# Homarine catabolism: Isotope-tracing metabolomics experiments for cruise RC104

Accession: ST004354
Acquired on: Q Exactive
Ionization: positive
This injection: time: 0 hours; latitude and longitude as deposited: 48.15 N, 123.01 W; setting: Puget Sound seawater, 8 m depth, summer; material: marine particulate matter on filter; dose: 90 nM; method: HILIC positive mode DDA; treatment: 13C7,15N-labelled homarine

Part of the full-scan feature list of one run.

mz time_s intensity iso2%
227.9332 597 7.6e3 -
131.7100 598 2.9e4 -
132.4953 598 2.9e4 -
83.0380 598 1.8e4 -
183.0844 598 1.1e4 -
331.8813 598 9.3e3 -
201.9948 598 8.7e3 -
141.1134 598 8.0e3 -
392.2872 600 1.3e4 -
199.0138 600 1.0e4 -
93.0218 600 1.0e4 -
190.1436 601 2.2e4 -
761.0096 601 2.2e4 -
299.9088 601 1.6e4 -
172.0368 601 1.2e4 -
260.9527 601 1.2e4 -
236.0737 601 9.8e3 -
272.1337 601 8.6e3 -
194.0447 601 8.4e3 -
292.8872 602 1.6e4 -
261.9838 602 1.1e4 -
84.0579 604 1.9e4 -
164.1361 604 1.8e4 -
315.8797 604 1.6e4 -
107.0706 604 1.6e4 -
236.9864 604 1.4e4 -
250.9065 604 1.3e4 -
110.0715 604 1.2e4 -
184.0370 604 1.2e4 -
492.3231 604 9.8e3 -
179.0734 605 3.9e4 -
135.0166 605 3.1e4 -
143.1542 605 1.3e4 -
296.8817 605 1.2e4 -
216.0959 606 1.9e4 -
755.0187 607 3.1e4 -
277.9526 607 2.6e4 -
757.0158 609 4.5e4 -
134.9644 609 4.0e4 -
759.0131 609 3.7e4 -
61.0113 609 1.7e4 -
383.8519 609 1.7e4 -
184.9673 609 1.6e4 -
252.9035 609 1.3e4 -
73.0848 610 4.0e4 -
114.0552 610 3.8e4 -
62.0192 610 3.3e4 -
135.1930 611 4.4e4 -
135.0684 611 3.8e4 -
88.0220 611 2.4e4 -
292.9270 611 1.9e4 -
217.0886 611 1.6e4 -
73.0290 612 4.8e4 -
127.0502 612 2.0e4 -
313.8826 612 1.5e4 -
95.0495 614 3.5e4 -
95.0475 614 3.3e4 -
61.0114 614 3.1e4 -
385.8491 614 1.7e4 -
223.0633 615 4.8e4 -
128.9833 615 3.0e4 -
115.0601 615 3.0e4 -
143.0107 615 2.1e4 -
90.5263 615 2.1e4 -
161.0960 615 1.9e4 -
341.0449 615 1.7e4 -
65.0228 615 1.6e4 -
135.0645 616 3.6e4 -
720.0541 616 2.8e4 -
720.0189 617 3.7e4 -
165.9605 617 2.5e4 -
215.0889 617 2.4e4 -
129.0929 617 2.3e4 -
553.5570 617 2.2e4 -
656.0689 617 2.1e4 -
161.1073 617 1.8e4 -
89.1078 617 1.5e4 -
608.0585 618 3.0e4 -
712.5667 618 2.1e4 -
714.0274 618 2.0e4 -
84.0578 618 1.9e4 -
554.5554 618 1.9e4 -
226.1589 618 1.8e4 -
392.2871 618 1.2e4 -
117.0660 618 1.1e4 -
718.0215 619 4.6e4 -
88.0641 619 3.9e4 -
606.0612 619 3.9e4 -
877.0680 619 3.4e4 -
716.0247 619 2.9e4 -
549.0641 619 2.9e4 -
178.1225 619 2.8e4 -
722.0155 619 2.5e4 -
101.0713 621 4.8e4 -
418.5530 621 4.2e4 -
723.0513 621 4.0e4 -
442.0593 621 3.7e4 -
658.0659 621 3.6e4 -
660.0624 621 2.7e4 -
138.0219 621 2.6e4 -
